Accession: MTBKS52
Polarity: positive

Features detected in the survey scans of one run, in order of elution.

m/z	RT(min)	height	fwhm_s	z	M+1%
140.994	16.45	1.7e1	3	-	-
726.689	16.45	1.5e1	4	-	-
573.502	16.45	1.5e1	3	-	-
671.612	16.45	1.4e1	5	-	-
124.088	16.45	1.2e1	7	-	-
562.522	16.46	4.1e1	5	-	-
563.526	16.46	3.3e1	9	-	-
539.534	16.46	3.1e1	3	-	-
627.558	16.46	3.1e1	7	-	-
583.596	16.46	3.0e1	4	-	-
629.574	16.46	2.9e1	6	-	-
541.542	16.46	1.5e1	4	-	-
385.290	16.46	1.4e1	4	-	-
538.533	16.46	5.2e1	11	-	-
574.535	16.46	3.9e1	3	-	-
621.609	16.46	3.6e1	11	-	-
702.671	16.46	3.1e1	3	-	-
718.714	16.46	2.4e1	4	-	-
515.350	16.46	1.8e1	8	-	-
736.761	16.46	1.1e1	5	-	-
603.549	16.47	3.3e1	11	-	-
598.625	16.47	3.1e1	9	-	-
716.704	16.47	2.4e1	10	-	-
471.327	16.47	2.0e1	3	-	-
719.723	16.47	1.9e1	5	-	-
659.611	16.48	2.5e1	5	-	-
720.725	16.48	2.2e1	5	-	-
516.433	16.48	1.2e1	5	-	-
111.517	16.48	1.2e1	9	-	-
147.932	16.48	1.0e1	10	-	-
616.575	16.49	4.8e1	13	-	-
630.601	16.49	4.5e1	11	-	-
591.559	16.49	3.7e1	5	-	-
510.494	16.49	3.4e1	5	-	-
574.528	16.49	3.3e1	4	-	-
614.552	16.49	3.0e1	4	-	-
496.483	16.49	3.0e1	27	-	-
681.714	16.49	2.0e1	5	-	-
734.747	16.49	1.7e1	3	-	-
644.603	16.50	4.4e1	6	-	-
572.513	16.50	2.7e1	2	-	-
615.549	16.50	2.7e1	16	-	-
551.525	16.50	2.7e1	5	-	-
558.493	16.50	1.7e1	3	-	-
639.543	16.50	1.5e1	7	-	-
140.998	16.50	1.4e1	9	-	-
343.984	16.50	1.1e1	7	-	-
610.623	16.51	5.4e1	4	-	-
607.583	16.51	4.9e1	8	-	-
652.670	16.51	4.4e1	8	-	-
595.601	16.51	4.1e1	5	-	-
573.512	16.51	2.4e1	3	-	-
546.490	16.51	2.3e1	6	-	-
494.469	16.51	2.0e1	6	-	-
732.728	16.51	2.0e1	8	-	-
506.471	16.51	1.9e1	7	-	-
653.683	16.51	1.9e1	6	-	-
660.638	16.52	4.4e1	14	-	-
581.585	16.52	4.2e1	9	-	-
526.531	16.52	4.1e1	6	-	-
565.542	16.52	3.7e1	11	-	-
534.497	16.52	3.5e1	10	-	-
182.193	16.52	2.6e1	14	-	-
613.518	16.52	1.8e1	6	-	-
470.466	16.52	1.5e1	7	-	-
731.717	16.52	1.4e1	4	-	-
170.094	16.52	1.4e1	7	-	-
576.542	16.52	4.8e1	6	-	-
603.559	16.52	3.3e1	3	-	-
553.552	16.52	3.3e1	4	-	-
689.662	16.52	2.3e1	4	-	-
640.678	16.52	2.0e1	4	-	-
749.524	16.52	1.6e1	5	-	-
157.088	16.52	1.2e1	5	-	-
565.552	16.53	3.7e1	4	-	-
633.604	16.53	3.1e1	4	-	-
399.306	16.53	2.8e1	3	-	-
537.518	16.53	2.3e1	5	-	-
667.577	16.53	1.5e1	5	-	-
537.908	16.53	1.2e1	7	-	-
478.418	16.53	1.1e1	2	-	-
229.140	16.54	4.1e1	18	-	-
556.576	16.54	3.2e1	7	-	-
589.547	16.54	2.9e1	9	-	-
102.129	16.54	2.9e1	31	-	-
143.963	16.54	2.3e1	5	-	-
555.571	16.54	2.2e1	10	-	-
545.478	16.54	1.4e1	6	-	-
611.510	16.54	1.3e1	6	-	-
105.957	16.54	1.2e1	4	-	-
326.882	16.54	1.1e1	5	-	-
504.445	16.54	1.1e1	3	-	-
590.560	16.55	5.5e1	9	-	-
676.668	16.55	4.8e1	6	-	-
658.621	16.55	3.8e1	9	-	-
637.640	16.55	3.7e1	14	-	-
510.500	16.55	3.1e1	5	1	54
570.587	16.55	3.1e1	4	-	-
617.578	16.55	2.9e1	14	-	-
661.634	16.55	2.8e1	5	-	-
